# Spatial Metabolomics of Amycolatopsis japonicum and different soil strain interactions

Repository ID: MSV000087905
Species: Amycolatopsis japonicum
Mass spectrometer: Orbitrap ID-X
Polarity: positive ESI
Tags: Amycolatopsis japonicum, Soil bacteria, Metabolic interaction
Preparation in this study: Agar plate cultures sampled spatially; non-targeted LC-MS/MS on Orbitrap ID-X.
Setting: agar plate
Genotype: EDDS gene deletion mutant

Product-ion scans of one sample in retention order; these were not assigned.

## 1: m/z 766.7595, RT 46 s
Top, over 50%: 122.9243 / 258.8990
High, 15 to 50%: 190.9116 / 242.9252 / 274.8732
Mid, 4 to 15%: 174.9381 / 206.8857 / 342.8600 / 394.8740 / 410.8475

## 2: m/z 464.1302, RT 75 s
Top, over 50%: 288.0988 / 334.1039 / 464.1308
Mid, 4 to 15%: 79.0805 / 85.0282

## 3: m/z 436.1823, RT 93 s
Top, over 50%: 134.0963
Mid, 4 to 15%: 149.0234 / 283.1086 / 314.1503 / 332.1604
Low, up to 4%: 69.0290 / 249.1240

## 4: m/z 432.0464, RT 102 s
Top, over 50%: 171.0216
High, 15 to 50%: 185.0008 / 194.0502 / 211.0167 / 212.0610 / 213.0324 / 226.0404 / 231.0434 / 255.0064 / 257.0226

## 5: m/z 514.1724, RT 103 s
Top, over 50%: 240.0553
High, 15 to 50%: 186.0083 / 241.0630
Mid, 4 to 15%: 181.0182 / 242.0710 / 259.0729 / 285.0532 / 385.1286 / 427.1632
Low, up to 4%: 217.0270

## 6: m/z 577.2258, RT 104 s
Top, over 50%: 134.0963
Mid, 4 to 15%: 96.9348 / 249.1243 / 297.1195 / 329.1100 / 398.1321 / 416.1407 / 458.9804 / 523.1426 / 577.2272

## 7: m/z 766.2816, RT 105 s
Top, over 50%: 253.1173 / 325.0478 / 492.1681
High, 15 to 50%: 392.0898 / 449.1489 / 536.1619
Mid, 4 to 15%: 209.1268 / 253.1395 / 366.0727 / 660.4495

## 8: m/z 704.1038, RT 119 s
Top, over 50%: 136.0637
High, 15 to 50%: 428.0443
Mid, 4 to 15%: 97.0297 / 232.0868 / 348.0757 / 524.0645
Low, up to 4%: 209.8607 / 298.0998 / 330.0642 / 488.4792

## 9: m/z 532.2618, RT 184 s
Top, over 50%: 227.1044 / 358.2000
High, 15 to 50%: 199.1089 / 243.1357
Mid, 4 to 15%: 97.0854 / 147.0763 / 217.0129 / 227.1264 / 340.1905 / 445.3112

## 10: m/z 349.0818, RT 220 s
Top, over 50%: 213.0446 / 231.0556
High, 15 to 50%: 155.0025
Mid, 4 to 15%: 114.0910 / 131.9742 / 157.9898 / 173.0137 / 188.0359 / 214.0520 / 232.0629

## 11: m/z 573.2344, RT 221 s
Top, over 50%: 310.1343
High, 15 to 50%: 201.0443 / 217.0634 / 259.0743 / 313.1217 / 400.1315
Mid, 4 to 15%: 183.0349 / 241.0631 / 242.0714 / 328.1446

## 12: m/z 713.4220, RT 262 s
Top, over 50%: 216.1265
High, 15 to 50%: 123.1183 / 298.2063 / 499.3099
Mid, 4 to 15%: 84.0815 / 115.0397 / 123.1093 / 159.0674 / 242.1431 / 285.1871

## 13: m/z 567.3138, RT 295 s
Top, over 50%: 183.1501 / 228.1720
High, 15 to 50%: 165.0664 / 193.0620 / 211.1450 / 276.1351 / 304.1300
Mid, 4 to 15%: 102.0914 / 322.1422 / 419.1948

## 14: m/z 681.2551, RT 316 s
Top, over 50%: 213.1237
High, 15 to 50%: 225.0696
Mid, 4 to 15%: 116.0705 / 213.0882 / 253.0656 / 602.3587
Low, up to 4%: 219.8725

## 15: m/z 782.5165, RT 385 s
Top, over 50%: 782.5146
Mid, 4 to 15%: 153.8284 / 158.1155 / 226.2159

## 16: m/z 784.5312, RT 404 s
Top, over 50%: 784.5334
High, 15 to 50%: 300.2655 / 422.3760
Mid, 4 to 15%: 226.2175 / 766.5205
Low, up to 4%: 145.0486

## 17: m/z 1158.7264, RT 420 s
Top, over 50%: 1158.7242
High, 15 to 50%: 1096.7236 / 1114.7330
Mid, 4 to 15%: 740.4998 / 1036.7113 / 1054.7087 / 1078.7106 / 1140.6989
Low, up to 4%: 606.4445 / 666.4640

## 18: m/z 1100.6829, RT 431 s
Top, over 50%: 344.3085 / 1100.6887
High, 15 to 50%: 1038.6793 / 1056.7064
Mid, 4 to 15%: 888.8831 / 921.3238 / 921.5457 / 928.4615 / 1064.6578 / 1082.6731

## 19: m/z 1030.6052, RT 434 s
Top, over 50%: 1030.6047
High, 15 to 50%: 282.2542 / 404.3633
Mid, 4 to 15%: 162.9046 / 291.1230 / 309.1312 / 489.2777 / 530.8976 / 952.0610 / 1012.5791

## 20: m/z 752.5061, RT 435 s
Top, over 50%: 282.2552 / 752.5065
High, 15 to 50%: 390.3483
Mid, 4 to 15%: 84.0007 / 93.9793

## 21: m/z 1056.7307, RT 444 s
Top, over 50%: 1056.7310
High, 15 to 50%: 1038.7174
Mid, 4 to 15%: 182.1560 / 183.9352 / 386.3590 / 531.3409

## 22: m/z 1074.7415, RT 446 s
Top, over 50%: 1074.7391
High, 15 to 50%: 282.2544 / 404.3635
Mid, 4 to 15%: 626.4731 / 682.5005 / 700.5115 / 994.7281 / 1012.7405 / 1056.7284
Low, up to 4%: 664.4901

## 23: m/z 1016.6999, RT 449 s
Top, over 50%: 1016.6993
High, 15 to 50%: 346.3220
Mid, 4 to 15%: 282.2550 / 606.4577 / 624.4620 / 642.4702 / 842.3228 / 936.6967 / 954.6907 / 998.6746

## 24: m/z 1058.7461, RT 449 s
Top, over 50%: 1058.7451
High, 15 to 50%: 282.2537 / 404.3630 / 996.7480
Mid, 4 to 15%: 174.2187 / 344.9560 / 666.5072 / 684.5175 / 978.7308 / 1040.7346

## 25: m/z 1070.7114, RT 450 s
Top, over 50%: 1070.7089
High, 15 to 50%: 1052.7068
Mid, 4 to 15%: 127.9525 / 199.0974 / 400.3329 / 537.1353 / 944.5729 / 1004.5292

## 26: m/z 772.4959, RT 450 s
Top, over 50%: 282.2542 / 404.3643
High, 15 to 50%: 728.4988 / 772.4937
Mid, 4 to 15%: 116.9930 / 126.1536 / 175.8944 / 181.2112 / 183.8259 / 226.2179

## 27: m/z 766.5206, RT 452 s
Top, over 50%: 282.2539 / 766.5218
High, 15 to 50%: 404.3636 / 748.5105
Mid, 4 to 15%: 226.2162 / 265.2268 / 291.1230
Low, up to 4%: 141.0541 / 213.0756 / 386.3528

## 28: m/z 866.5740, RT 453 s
Top, over 50%: 282.2539 / 866.5726
High, 15 to 50%: 404.3633
Mid, 4 to 15%: 226.2165 / 277.1073 / 626.4744 / 666.5064 / 830.5460 / 848.5601
Low, up to 4%: 630.4850

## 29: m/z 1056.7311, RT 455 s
Top, over 50%: 1039.7207
High, 15 to 50%: 197.2513 / 386.3576 / 387.3543 / 1050.1516
Mid, 4 to 15%: 103.0443

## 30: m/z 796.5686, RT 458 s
Top, over 50%: 282.2545 / 796.5670
High, 15 to 50%: 404.3646
Mid, 4 to 15%: 89.9650 / 281.7085 / 312.3362 / 386.1857 / 687.2372 / 778.5683

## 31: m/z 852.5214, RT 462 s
Top, over 50%: 282.2544 / 852.5312
High, 15 to 50%: 336.2635 / 404.3637 / 808.5292
Mid, 4 to 15%: 257.9258 / 273.1094 / 291.1232 / 440.3630 / 458.3768

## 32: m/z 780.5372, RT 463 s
Top, over 50%: 282.2545 / 780.5380
High, 15 to 50%: 404.3635
Mid, 4 to 15%: 223.9979 / 226.2180 / 227.0906 / 265.2274 / 279.1249 / 557.0632 / 762.5325

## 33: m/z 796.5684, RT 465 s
Top, over 50%: 282.2563 / 404.3669 / 796.5719
High, 15 to 50%: 778.5583
Mid, 4 to 15%: 150.1203 / 217.0977 / 282.2855 / 608.4688 / 626.4746 / 760.5447

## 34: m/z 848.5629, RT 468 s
Top, over 50%: 282.2542 / 404.3654 / 848.5640
Mid, 4 to 15%: 172.0712 / 240.2692 / 293.8517 / 490.5947 / 495.5882 / 671.3686 / 830.5599

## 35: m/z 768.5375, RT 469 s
Top, over 50%: 284.2704 / 768.5386
High, 15 to 50%: 406.3795
Mid, 4 to 15%: 207.0144 / 313.1600 / 343.3364 / 384.8750 / 656.1758 / 710.8025 / 750.5268

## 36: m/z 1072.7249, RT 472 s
Top, over 50%: 1072.7256
High, 15 to 50%: 1054.7091
Mid, 4 to 15%: 130.9217 / 179.8927 / 213.9215 / 557.7728 / 1036.7048

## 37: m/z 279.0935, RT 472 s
Top, over 50%: 219.0585 / 279.0958
High, 15 to 50%: 149.0244
Mid, 4 to 15%: 67.0544 / 219.0790

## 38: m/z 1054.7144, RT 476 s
Top, over 50%: 1054.7126
High, 15 to 50%: 1036.7023
Mid, 4 to 15%: 386.3523 / 1018.6942
Low, up to 4%: 122.0132 / 402.3473 / 412.3687 / 729.6041 / 1000.6982

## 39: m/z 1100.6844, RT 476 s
Top, over 50%: 1100.6858
High, 15 to 50%: 344.3047 / 1038.6796 / 1056.6901 / 1082.6783
Mid, 4 to 15%: 718.5318 / 996.6743 / 1002.6609 / 1020.6608 / 1064.6528

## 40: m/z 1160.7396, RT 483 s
Top, over 50%: 1160.7408
High, 15 to 50%: 1098.7341 / 1116.7543 / 1142.7124
Mid, 4 to 15%: 151.8427 / 386.3547 / 1045.3459 / 1080.7415 / 1124.6825

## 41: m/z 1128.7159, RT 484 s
Top, over 50%: 1128.7239
High, 15 to 50%: 386.3553 / 1084.7321 / 1110.7128
Mid, 4 to 15%: 266.2595 / 419.1835 / 445.8585 / 704.5421 / 1066.7197 / 1092.7145

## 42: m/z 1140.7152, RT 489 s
Top, over 50%: 1140.7216
High, 15 to 50%: 1096.7308 / 1122.7109
Mid, 4 to 15%: 386.3551 / 402.3500 / 709.5883 / 776.5818 / 1060.7017 / 1078.7188 / 1104.6968

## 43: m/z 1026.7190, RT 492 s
Top, over 50%: 1026.7166
Mid, 4 to 15%: 150.0942 / 209.8391 / 228.8802 / 386.3519 / 405.7620 / 462.3308 / 528.8669 / 1008.7130

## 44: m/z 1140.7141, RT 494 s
Top, over 50%: 1140.7144
High, 15 to 50%: 386.3532 / 1078.7142 / 1096.7255
Mid, 4 to 15%: 758.5609 / 1018.6957 / 1036.7024 / 1060.6987 / 1104.6945 / 1122.7063

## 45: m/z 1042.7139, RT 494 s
Top, over 50%: 1042.7174
High, 15 to 50%: 1024.7050
Mid, 4 to 15%: 282.2546 / 372.3367 / 404.3623 / 1006.6910
Low, up to 4%: 216.8250 / 284.2970 / 379.2368 / 626.0543

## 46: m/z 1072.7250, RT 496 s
Top, over 50%: 1072.7256
High, 15 to 50%: 1054.7159
Mid, 4 to 15%: 203.9801 / 205.1843 / 217.1503 / 295.8807 / 402.3502 / 644.4822 / 737.0601 / 1036.7101

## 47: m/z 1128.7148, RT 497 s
Top, over 50%: 372.3364 / 1067.7229 / 1085.7362 / 1111.7092
High, 15 to 50%: 310.7216 / 373.3400 / 474.1841 / 500.1902 / 1049.7153 / 1093.7134

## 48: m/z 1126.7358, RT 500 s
Top, over 50%: 386.3521 / 1083.7478
High, 15 to 50%: 387.3551 / 1023.7272 / 1065.7384 / 1091.7156 / 1109.7251
Mid, 4 to 15%: 761.5870 / 1029.7174 / 1047.7223

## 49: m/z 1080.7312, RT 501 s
Top, over 50%: 1080.7313
Mid, 4 to 15%: 233.0198 / 243.8329 / 376.2448 / 386.3539 / 500.0847 / 511.5220 / 1062.7227
Low, up to 4%: 110.0373 / 148.0197

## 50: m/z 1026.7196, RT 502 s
Top, over 50%: 1026.7206
High, 15 to 50%: 1008.7095
Mid, 4 to 15%: 369.3242 / 372.3380 / 386.3549 / 481.7759 / 488.8751 / 746.5627 / 808.5193 / 990.7039

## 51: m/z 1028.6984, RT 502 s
Top, over 50%: 1028.6992
High, 15 to 50%: 1010.6858
Mid, 4 to 15%: 358.3208 / 992.6785
Low, up to 4%: 341.2918 / 432.3579 / 618.4396 / 732.5513 / 887.2842 / 974.6661

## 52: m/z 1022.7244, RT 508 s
Top, over 50%: 1022.7231
High, 15 to 50%: 386.3528
Mid, 4 to 15%: 1004.7107
Low, up to 4%: 121.1575 / 124.8379 / 369.3233 / 750.3645

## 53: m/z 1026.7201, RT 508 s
Top, over 50%: 1026.7266
High, 15 to 50%: 1008.7109
Mid, 4 to 15%: 301.0680 / 372.3376 / 386.3557 / 746.5715 / 846.4269 / 954.7004 / 972.6935 / 990.7084

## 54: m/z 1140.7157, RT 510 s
Top, over 50%: 1140.7256
High, 15 to 50%: 386.3556 / 1078.7206 / 1096.7338 / 1122.7126
Mid, 4 to 15%: 404.3626 / 1060.6967 / 1104.7004
Low, up to 4%: 135.8577

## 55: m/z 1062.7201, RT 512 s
Top, over 50%: 1062.7252
High, 15 to 50%: 386.3572
Mid, 4 to 15%: 147.0822 / 1044.7029

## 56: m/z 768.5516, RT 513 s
Top, over 50%: 386.3525 / 412.3696
Mid, 4 to 15%: 94.0255 / 147.1169 / 498.5794

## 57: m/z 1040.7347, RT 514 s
Top, over 50%: 386.3528 / 1024.7161
High, 15 to 50%: 387.3561 / 988.7000 / 1006.7040
Mid, 4 to 15%: 115.8527 / 369.3265 / 388.3596 / 762.5859 / 970.6920

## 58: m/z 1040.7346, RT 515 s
Top, over 50%: 1024.7225
High, 15 to 50%: 386.3531 / 387.3561 / 988.7094 / 1006.7143
Mid, 4 to 15%: 115.8652 / 369.3254 / 388.3589 / 762.5879 / 970.6851

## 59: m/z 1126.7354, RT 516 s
Top, over 50%: 386.3546 / 1066.7179 / 1084.7335 / 1110.7119
High, 15 to 50%: 1024.7109 / 1048.7061 / 1092.7065
Mid, 4 to 15%: 369.3264 / 387.3576 / 1006.6990

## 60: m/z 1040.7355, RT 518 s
Top, over 50%: 1024.7161
High, 15 to 50%: 386.3525 / 988.6976 / 1006.7079
Mid, 4 to 15%: 121.1006 / 369.3258 / 387.3558 / 388.3602 / 746.5676 / 970.6921
